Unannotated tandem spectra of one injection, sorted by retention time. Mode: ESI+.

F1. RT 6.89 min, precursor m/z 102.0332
strong (>30%): 79.016 88.025 97.029
medium (5-30%): 83.013 84.961

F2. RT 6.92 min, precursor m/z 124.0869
strong (>30%): 91.034 124.087

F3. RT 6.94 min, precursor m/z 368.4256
strong (>30%): 368.422
medium (5-30%): 197.083 223.105 237.975 279.173 302.148 309.204 310.134 310.197 318.976

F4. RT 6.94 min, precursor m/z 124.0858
strong (>30%): 88.952 92.883 113.048 124.086

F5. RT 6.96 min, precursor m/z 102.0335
strong (>30%): 79.016 88.022 102.030
medium (5-30%): 97.029

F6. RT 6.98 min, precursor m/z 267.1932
strong (>30%): 267.194
medium (5-30%): 147.119 156.106 182.037 189.121 196.049 199.114 209.945 221.149 246.052

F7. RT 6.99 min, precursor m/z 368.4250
strong (>30%): 368.425
medium (5-30%): 185.982 240.089 268.971 286.885 305.943 315.238 339.165 342.112 348.926

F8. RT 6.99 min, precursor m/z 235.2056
strong (>30%): 120.022 135.117 140.992 167.129 192.149 194.951 212.140 215.136 217.161 219.164

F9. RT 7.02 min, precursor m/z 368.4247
strong (>30%): 368.426
medium (5-30%): 101.055 125.030 131.083 182.120 193.037 257.202 304.017 309.228 312.241

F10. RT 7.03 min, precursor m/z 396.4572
strong (>30%): 396.454
medium (5-30%): 99.114 157.084 177.114 264.924 296.185 311.209 325.331 353.374 394.400

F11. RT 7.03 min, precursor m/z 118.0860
strong (>30%): 118.086
medium (5-30%): 107.512

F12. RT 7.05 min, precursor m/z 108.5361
strong (>30%): 90.949 96.005

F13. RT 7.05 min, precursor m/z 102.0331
strong (>30%): 79.016 87.957 88.023 91.030 97.028 98.030

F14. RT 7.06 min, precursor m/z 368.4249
strong (>30%): 368.423
medium (5-30%): 80.945 194.066 201.136 287.148 322.865 325.213 341.164 366.156
weak (<5%): 196.985

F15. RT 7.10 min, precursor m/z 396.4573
strong (>30%): 396.459
medium (5-30%): 95.086 125.037 248.879 249.174 285.910 297.100 303.968 378.341 394.345

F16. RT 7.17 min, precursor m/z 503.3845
strong (>30%): 257.187 269.187
medium (5-30%): 188.774 258.190 267.194 272.950 275.197 287.204 288.203 293.192

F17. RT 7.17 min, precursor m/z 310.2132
strong (>30%): 156.932 177.162 235.125 267.198 268.160 269.189 270.051 282.080 287.201 289.704

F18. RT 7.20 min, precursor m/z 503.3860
strong (>30%): 168.107 186.115 251.824 257.189 258.195 261.190 287.203 288.197 363.710 425.307

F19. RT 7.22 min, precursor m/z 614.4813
strong (>30%): 183.211 271.265 421.361 597.457 614.484
medium (5-30%): 133.087 203.041 205.140 267.194 271.294

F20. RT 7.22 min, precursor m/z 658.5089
strong (>30%): 133.090 141.164 467.858 618.909 641.495 658.510
medium (5-30%): 140.066 242.074 264.976 532.170

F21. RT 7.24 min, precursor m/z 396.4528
strong (>30%): 175.012 195.122 264.879 337.118 348.176 396.456
medium (5-30%): 231.079 275.093 341.248 394.247

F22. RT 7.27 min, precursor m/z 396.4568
strong (>30%): 396.455
medium (5-30%): 133.089 195.126 250.107 319.193 331.213 339.129 343.216 357.244 392.126

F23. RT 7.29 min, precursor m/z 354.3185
strong (>30%): 147.085 209.177 213.047 313.184 313.300 321.153 331.296 332.308 336.297 339.246

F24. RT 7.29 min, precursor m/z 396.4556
strong (>30%): 133.085 173.134 333.311 377.319 378.356 396.455
medium (5-30%): 108.075 205.080 226.141 359.148

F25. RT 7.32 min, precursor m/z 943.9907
strong (>30%): 90.977 131.106 943.998
medium (5-30%): 300.119 314.208 502.145 513.290 737.642 752.810 935.768

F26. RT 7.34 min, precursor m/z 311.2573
strong (>30%): 135.120 141.053 184.992 204.889 311.255
medium (5-30%): 265.183 287.195

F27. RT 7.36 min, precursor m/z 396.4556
strong (>30%): 396.455
medium (5-30%): 195.126 231.087 252.051 258.173 313.219 342.296 377.321 378.276 379.332

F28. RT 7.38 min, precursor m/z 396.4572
strong (>30%): 396.455
medium (5-30%): 135.118 203.220 231.091 280.084 313.170 338.108 338.225 349.822 372.206

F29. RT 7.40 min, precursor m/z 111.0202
strong (>30%): 87.002 88.023 96.005 99.013 100.953

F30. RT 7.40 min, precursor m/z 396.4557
strong (>30%): 396.457
medium (5-30%): 176.010 176.042 239.886 256.820 265.144 310.162 329.233 377.309 394.744

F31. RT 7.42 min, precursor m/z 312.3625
strong (>30%): 312.364
medium (5-30%): 85.104 131.973 158.988 161.098 168.035 192.853 229.086 234.044 254.922

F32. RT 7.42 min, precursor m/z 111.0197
strong (>30%): 78.997 87.002 90.003 96.007 97.009 97.026 99.013 100.030 107.877 109.024

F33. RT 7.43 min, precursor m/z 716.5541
strong (>30%): 133.085 133.110 262.893 298.840 462.759 473.906 714.539 716.550
medium (5-30%): 545.850 611.050

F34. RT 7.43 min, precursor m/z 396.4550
strong (>30%): 396.457
medium (5-30%): 110.077 132.982 150.100 181.068 220.863 349.231 350.774 353.210 354.084

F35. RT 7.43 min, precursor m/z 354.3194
strong (>30%): 97.062 99.064 100.072 117.076 169.088 313.301 331.297 333.311 338.346 352.108

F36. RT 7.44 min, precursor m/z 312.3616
strong (>30%): 312.361
medium (5-30%): 122.161 158.906 167.947 287.961
weak (<5%): 227.021 237.160 288.869

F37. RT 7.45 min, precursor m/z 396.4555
strong (>30%): 396.455
medium (5-30%): 89.061 177.051 195.151 252.749 319.303 331.213 337.195 355.871 367.199

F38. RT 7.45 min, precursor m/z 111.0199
strong (>30%): 87.002 88.022 97.007 97.033 109.030 109.136
medium (5-30%): 98.898 99.013

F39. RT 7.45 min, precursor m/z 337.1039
strong (>30%): 224.127 255.808 337.106
medium (5-30%): 125.028 162.994 278.884 293.172 306.111 319.278 331.220

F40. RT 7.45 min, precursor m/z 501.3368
strong (>30%): 125.032 467.303 501.340
medium (5-30%): 158.961 213.852 231.070 297.240 388.183 429.080 498.419

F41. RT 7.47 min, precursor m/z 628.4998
strong (>30%): 133.087 415.256 628.500
medium (5-30%): 89.058 134.089 223.054 223.105 243.152 311.304 372.237

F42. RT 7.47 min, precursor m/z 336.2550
strong (>30%): 224.127 336.255
medium (5-30%): 103.051 108.044 139.074 151.097 173.993 187.009 195.095 317.296

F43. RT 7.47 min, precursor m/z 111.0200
strong (>30%): 87.000 98.902 99.011 102.113 109.022

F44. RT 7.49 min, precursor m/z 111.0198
strong (>30%): 77.996 78.999 79.020 87.002 88.002 91.026 97.007 98.006 99.028 109.020

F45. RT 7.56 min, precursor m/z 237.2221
strong (>30%): 237.225
medium (5-30%): 89.061 95.082 97.101 109.101 123.119 186.821 188.966 212.995 219.208

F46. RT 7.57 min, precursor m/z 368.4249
strong (>30%): 368.427
medium (5-30%): 101.059 107.974 114.088 190.022 241.882 282.869 283.833 351.195 360.057

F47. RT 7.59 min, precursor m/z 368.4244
strong (>30%): 368.424
medium (5-30%): 117.087 162.907 197.060 254.934 284.929 285.184 286.212 332.905 366.152

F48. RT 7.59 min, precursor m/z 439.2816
strong (>30%): 439.284
medium (5-30%): 107.048 203.061 212.966 260.927 279.126 398.124 407.284 422.308 436.732

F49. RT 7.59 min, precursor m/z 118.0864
strong (>30%): 118.085
medium (5-30%): 101.093 106.566 112.322 115.524

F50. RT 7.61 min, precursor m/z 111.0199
strong (>30%): 87.003 94.034 98.514 99.510 108.519 109.514
medium (5-30%): 88.150 98.582 99.530

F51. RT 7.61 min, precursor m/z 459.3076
strong (>30%): 457.344 459.309
medium (5-30%): 121.100 177.048 181.935 203.046 228.229 273.062 294.764 435.690

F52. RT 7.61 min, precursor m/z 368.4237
strong (>30%): 368.427
medium (5-30%): 126.039 151.964 164.059 271.179 284.771 284.909 287.175 336.268 354.428

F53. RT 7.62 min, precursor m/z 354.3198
strong (>30%): 147.080 213.204 255.239 284.899 319.314 326.936 331.308 332.310 333.300 354.322

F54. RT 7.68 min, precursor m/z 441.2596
strong (>30%): 441.259
medium (5-30%): 125.963 184.886 206.897 261.255 270.951 339.125 387.123 431.191 439.512

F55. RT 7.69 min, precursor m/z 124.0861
strong (>30%): 98.908 107.059 124.087

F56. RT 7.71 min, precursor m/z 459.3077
strong (>30%): 95.092 171.139 311.915 331.304 352.937 363.919 426.880 443.170 457.351 459.309

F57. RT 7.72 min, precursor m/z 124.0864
strong (>30%): 124.088
medium (5-30%): 99.027 110.942

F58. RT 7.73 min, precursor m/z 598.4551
strong (>30%): 119.050 133.085 172.998 228.999 233.075 269.993 350.804 368.900 418.986 552.891

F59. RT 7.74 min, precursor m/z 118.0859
strong (>30%): 118.085
medium (5-30%): 83.215 103.267

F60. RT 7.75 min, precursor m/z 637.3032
strong (>30%): 239.046 337.019 393.087 525.175 581.241 582.241 583.265 637.305
medium (5-30%): 464.116 551.111

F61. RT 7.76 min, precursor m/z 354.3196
strong (>30%): 101.041 102.066 113.075 164.921 181.124 304.839 313.299 333.046 349.929 354.319

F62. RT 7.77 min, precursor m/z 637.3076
strong (>30%): 147.121 393.073 527.174 581.236 582.253 590.339 637.301
medium (5-30%): 296.874 337.100 362.937

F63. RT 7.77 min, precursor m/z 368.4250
strong (>30%): 368.426
medium (5-30%): 109.103 109.879 216.135 243.934 277.214 298.775 301.212 336.353 366.773

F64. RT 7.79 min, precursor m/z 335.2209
strong (>30%): 211.041 230.128 249.950 264.126 292.240 316.128 317.282 319.278 333.275 335.220

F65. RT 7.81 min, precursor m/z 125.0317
strong (>30%): 118.279 119.737 125.029

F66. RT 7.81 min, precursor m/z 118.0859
strong (>30%): 118.085
medium (5-30%): 83.414

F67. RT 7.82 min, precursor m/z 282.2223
strong (>30%): 282.222
medium (5-30%): 95.086 97.097 181.124 181.158 210.141 211.135 233.017 242.252 242.278

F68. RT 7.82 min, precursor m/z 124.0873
strong (>30%): 124.088
weak (<5%): 110.106

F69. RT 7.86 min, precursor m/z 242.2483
strong (>30%): 242.248
medium (5-30%): 80.945 99.116 107.965 107.988 165.133 191.120 200.038 207.206 239.772

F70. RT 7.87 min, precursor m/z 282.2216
strong (>30%): 134.102 169.041 171.969 181.041 201.150 211.131 242.252 263.896 282.219
medium (5-30%): 241.882

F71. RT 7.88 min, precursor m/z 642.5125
strong (>30%): 133.087 137.012 141.167 177.112 359.348 625.474 626.772 640.362 640.931 642.510

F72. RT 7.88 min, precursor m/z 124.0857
strong (>30%): 124.088
medium (5-30%): 89.025

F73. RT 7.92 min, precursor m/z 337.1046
strong (>30%): 90.975 221.155 303.740 312.252 331.210 337.103
medium (5-30%): 242.848 294.225 335.172 335.241

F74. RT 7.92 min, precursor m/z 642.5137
strong (>30%): 221.179 297.093 317.190 372.145 389.167 391.319 616.034 625.414 626.482 642.519

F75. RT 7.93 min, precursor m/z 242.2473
strong (>30%): 242.248
medium (5-30%): 85.099 95.084 99.114 133.974 156.144 163.029 163.151 201.912 229.035

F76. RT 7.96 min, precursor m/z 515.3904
strong (>30%): 515.390
medium (5-30%): 165.084 198.999 299.060 308.892 327.076 369.863 404.208 495.424 513.452

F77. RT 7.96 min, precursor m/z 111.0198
strong (>30%): 92.962 97.017 98.008 101.099
medium (5-30%): 109.022

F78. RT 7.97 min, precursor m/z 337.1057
strong (>30%): 133.060 161.093 184.098 184.889 230.056 242.876 311.143 318.157 319.290 337.106

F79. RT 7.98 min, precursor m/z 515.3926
strong (>30%): 515.390
medium (5-30%): 145.064 202.120 313.141 316.768 324.199 382.933 404.192 435.084 509.307

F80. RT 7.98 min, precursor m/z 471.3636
strong (>30%): 471.365
medium (5-30%): 201.162 203.089 208.898 272.340 333.199 354.297 370.211 448.316 469.161

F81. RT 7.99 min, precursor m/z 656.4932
strong (>30%): 117.089 285.288 309.182 310.283 339.103 381.177 421.198 641.394 650.458 656.489

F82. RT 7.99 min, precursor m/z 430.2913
strong (>30%): 158.962 226.955 237.123 284.298 319.172 332.901 349.178 423.866 428.342 430.288

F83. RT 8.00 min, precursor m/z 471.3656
strong (>30%): 471.366
medium (5-30%): 211.047 216.945 218.967 224.857 339.975 401.220 433.225 469.394 469.506

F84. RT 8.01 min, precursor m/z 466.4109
strong (>30%): 89.062 133.084 157.086 210.118 239.148 277.853 340.217 439.158 449.374 449.422

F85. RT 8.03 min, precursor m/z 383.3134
strong (>30%): 383.316
medium (5-30%): 125.045 128.957 156.997 163.039 169.028 180.114 336.079 337.137 359.209

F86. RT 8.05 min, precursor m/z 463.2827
strong (>30%): 95.010 147.126 159.972 213.123 213.158 214.125 227.143 463.285
medium (5-30%): 133.087 135.074

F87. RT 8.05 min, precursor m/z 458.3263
strong (>30%): 132.090 147.115 191.147 192.146 458.330
medium (5-30%): 131.089 134.066 148.119 160.126 208.166

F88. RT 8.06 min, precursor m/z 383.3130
strong (>30%): 383.312
medium (5-30%): 256.084 284.158 296.141 321.324 321.869 338.342 340.221 349.182 381.320

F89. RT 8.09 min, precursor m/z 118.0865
strong (>30%): 118.087
medium (5-30%): 76.931 83.407 90.400

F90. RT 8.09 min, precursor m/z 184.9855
strong (>30%): 114.956 116.968 117.962 143.958 145.954
medium (5-30%): 115.958 125.030 132.910 144.959 161.972

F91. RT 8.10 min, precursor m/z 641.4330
strong (>30%): 153.007 157.111 217.074 219.070 320.164 437.876 486.535 621.434 631.959 641.430

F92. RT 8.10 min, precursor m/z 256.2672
strong (>30%): 256.264
medium (5-30%): 115.962 128.085 133.969 154.057 171.160 190.022 201.114 246.898 251.915

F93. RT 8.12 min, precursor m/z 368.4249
strong (>30%): 368.426
medium (5-30%): 158.961 184.890 239.117 241.082 244.741 307.266 327.112 355.297 366.141

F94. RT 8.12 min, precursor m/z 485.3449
strong (>30%): 485.342
medium (5-30%): 162.900 261.862 273.197 352.037 364.970 465.435 473.386 476.367 483.382

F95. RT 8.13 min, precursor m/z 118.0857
strong (>30%): 118.084
medium (5-30%): 76.039 80.134

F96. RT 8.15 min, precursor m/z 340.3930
strong (>30%): 80.949 98.105 139.884 140.907 214.946 257.875 301.906 340.393
medium (5-30%): 184.886 294.099

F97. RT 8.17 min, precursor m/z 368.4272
strong (>30%): 368.426
medium (5-30%): 110.108 158.971 301.209 310.155 366.335
weak (<5%): 248.190

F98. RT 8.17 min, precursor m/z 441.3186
strong (>30%): 441.317
medium (5-30%): 80.945 158.966 180.138 275.967 358.874 371.788 381.286 429.126 438.491

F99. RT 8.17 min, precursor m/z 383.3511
strong (>30%): 96.978 109.100 111.939 127.111 140.068 179.070 239.236 323.176 338.350 346.857

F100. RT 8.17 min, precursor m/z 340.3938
strong (>30%): 340.393
medium (5-30%): 134.112 196.124 225.030 332.002 338.280
weak (<5%): 295.922 325.331 338.397

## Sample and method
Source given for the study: Homo sapiens
Acquired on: maXis
Preparation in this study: Products extracted in 50:50 ethanol/water, dried, resuspended with internal standards (fluconazole, amitriptyline); UPLC C18 column, maXis Q-TOF, positive ESI, data-dependent MS/MS, m/z 80-2000.
Sample: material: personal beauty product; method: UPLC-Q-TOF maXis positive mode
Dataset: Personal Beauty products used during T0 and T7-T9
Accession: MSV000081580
